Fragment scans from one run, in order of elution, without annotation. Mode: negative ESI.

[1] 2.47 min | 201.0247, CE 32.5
59.0123 / 999; 87.0073 / 59; 113.0597 / 21; 157.0344 / 97; 159.0139 / 29;
201.0250 / 189

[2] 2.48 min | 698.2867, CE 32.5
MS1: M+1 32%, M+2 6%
51.8880 / 29; 52.8187 / 33; 59.0122 / 137; 61.9868 / 999; 91.5633 / 64;
91.5691 / 117; 106.6325 / 40; 116.3196 / 40

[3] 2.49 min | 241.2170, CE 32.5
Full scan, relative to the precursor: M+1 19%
197.1534 / 37; 205.8754 / 36; 225.0258 / 76; 235.0860 / 37; 241.2167 / 999

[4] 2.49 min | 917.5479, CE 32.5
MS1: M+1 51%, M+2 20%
78.9575 / 100; 152.9952 / 30; 168.0418 / 32; 281.2486 / 999; 762.0950 / 35

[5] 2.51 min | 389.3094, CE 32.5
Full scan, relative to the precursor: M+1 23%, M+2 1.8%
59.0122 / 999

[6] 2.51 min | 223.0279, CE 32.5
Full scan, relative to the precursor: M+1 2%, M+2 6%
56.0259 / 7; 59.0123 / 58; 74.9893 / 23; 141.0157 / 10; 149.0089 / 14;
206.9962 / 16; 223.0279 / 999

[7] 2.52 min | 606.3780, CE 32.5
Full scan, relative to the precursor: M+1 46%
59.0121 / 53; 61.9374 / 44; 143.0701 / 999; 156.1318 / 47; 173.9068 / 49;
218.1357 / 46; 283.2646 / 488; 349.9521 / 49

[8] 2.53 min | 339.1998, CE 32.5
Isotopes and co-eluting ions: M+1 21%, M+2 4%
81.0747 / 14; 109.0212 / 14; 163.1123 / 76; 183.0113 / 123; 274.2708 / 18;
339.2000 / 999

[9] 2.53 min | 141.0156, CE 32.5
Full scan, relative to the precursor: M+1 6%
59.0123 / 999

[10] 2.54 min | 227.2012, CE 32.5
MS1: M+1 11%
57.9626 / 23; 91.0512 / 28; 167.8049 / 29; 202.1553 / 30; 227.2010 / 999

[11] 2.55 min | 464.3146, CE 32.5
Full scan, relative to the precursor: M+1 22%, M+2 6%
78.9574 / 980; 121.9995 / 34; 140.0105 / 578; 152.9946 / 47; 196.0372 / 824;
265.2529 / 32; 267.2402 / 21; 267.2692 / 550; 403.2631 / 63; 464.3145 / 999

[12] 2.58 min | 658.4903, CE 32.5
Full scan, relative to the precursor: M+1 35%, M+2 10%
61.9868 / 999; 232.0060 / 29; 245.0815 / 29; 441.0125 / 33; 512.4504 / 31;
595.4980 / 71

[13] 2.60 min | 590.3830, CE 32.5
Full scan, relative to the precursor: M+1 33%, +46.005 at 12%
78.9574 / 54; 97.0644 / 21; 125.0598 / 33; 140.0103 / 55; 143.0701 / 999;
196.0363 / 33; 446.3046 / 25; 464.3151 / 58

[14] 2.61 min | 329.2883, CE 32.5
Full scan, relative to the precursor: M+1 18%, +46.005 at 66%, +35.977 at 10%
53.0367 / 27; 54.0624 / 36; 59.0122 / 30; 74.9890 / 184; 93.9143 / 38;
311.2790 / 89; 313.2574 / 74; 329.2884 / 999

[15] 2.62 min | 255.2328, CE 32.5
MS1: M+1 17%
91.5690 / 12; 255.2328 / 999

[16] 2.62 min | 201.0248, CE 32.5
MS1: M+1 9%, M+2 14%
59.0123 / 999; 87.0073 / 83; 113.0592 / 28; 157.0349 / 75; 159.0139 / 34;
201.0248 / 189

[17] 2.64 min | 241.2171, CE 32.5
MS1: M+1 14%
225.0260 / 82; 241.2173 / 999

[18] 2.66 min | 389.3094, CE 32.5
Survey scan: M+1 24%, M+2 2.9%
59.0122 / 999

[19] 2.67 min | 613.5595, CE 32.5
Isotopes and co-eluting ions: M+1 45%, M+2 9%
283.2641 / 999

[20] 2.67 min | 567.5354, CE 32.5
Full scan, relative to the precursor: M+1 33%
283.2640 / 999

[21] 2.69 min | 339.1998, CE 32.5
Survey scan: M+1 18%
163.1121 / 21; 183.0111 / 86; 339.2000 / 999

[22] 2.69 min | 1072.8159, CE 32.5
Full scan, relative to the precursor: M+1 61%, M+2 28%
78.9574 / 61; 91.0991 / 22; 168.0421 / 43; 171.1016 / 99; 193.1221 / 29;
211.1341 / 52; 224.0689 / 46; 255.2329 / 564; 255.2585 / 20; 283.2643 / 999;
293.2123 / 108; 294.3111 / 30; 311.2226 / 758; 392.0932 / 25; 480.3097 / 68;
660.5871 / 29; 774.5312 / 378

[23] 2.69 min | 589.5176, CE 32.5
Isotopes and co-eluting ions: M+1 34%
283.2643 / 999; 589.5188 / 87

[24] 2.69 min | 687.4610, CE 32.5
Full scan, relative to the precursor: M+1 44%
78.9573 / 476; 91.0365 / 57; 152.9946 / 619; 255.2068 / 113; 255.2327 / 999;
265.7715 / 72; 283.2651 / 124; 295.2286 / 245; 391.2260 / 158; 475.6954 / 81;
493.0514 / 77; 494.4720 / 79; 543.8379 / 74; 639.4185 / 103

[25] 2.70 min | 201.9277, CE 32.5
59.0123 / 999; 60.0157 / 118; 158.0367 / 84; 180.1377 / 82

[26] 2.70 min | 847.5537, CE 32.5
59.0122 / 253; 78.9574 / 260; 83.0488 / 93; 118.0829 / 70; 137.0959 / 146;
138.0990 / 79; 139.1105 / 70; 152.9945 / 93; 155.1067 / 205; 168.0420 / 180;
171.1018 / 353; 172.1044 / 75; 193.1224 / 67; 194.1263 / 73; 224.0696 / 129;
225.0735 / 73; 255.2326 / 999; 256.2356 / 619; 291.1971 / 376; 292.1997 / 181;
309.2070 / 620; 310.2116 / 367; 316.8108 / 77; 323.2225 / 125; 324.2235 / 96;
481.3134 / 93; 674.0189 / 81; 773.5181 / 240

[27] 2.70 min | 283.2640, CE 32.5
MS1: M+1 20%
283.2642 / 999

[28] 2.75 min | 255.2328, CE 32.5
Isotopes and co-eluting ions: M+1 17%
91.5643 / 11; 255.2328 / 999

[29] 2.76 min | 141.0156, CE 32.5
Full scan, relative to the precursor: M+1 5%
59.0123 / 999; 91.5661 / 28

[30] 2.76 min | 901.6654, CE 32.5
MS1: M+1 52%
75.8887 / 34; 78.9575 / 999; 96.9682 / 45; 122.9841 / 50; 152.9946 / 56;
168.0421 / 640; 241.0120 / 108; 249.7690 / 39; 283.2644 / 164; 671.4743 / 38;
719.3159 / 43; 827.6314 / 575; 889.1545 / 42

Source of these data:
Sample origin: Homo sapiens
Instrument: Thermo Q Exactive Orbitrap
Method: reversed-phase C18, negative mode
Extract: methanol
Material: whole blood
Clinical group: healthy control
Sample: disease state: Healthy control; sample source: Whole blood
Title: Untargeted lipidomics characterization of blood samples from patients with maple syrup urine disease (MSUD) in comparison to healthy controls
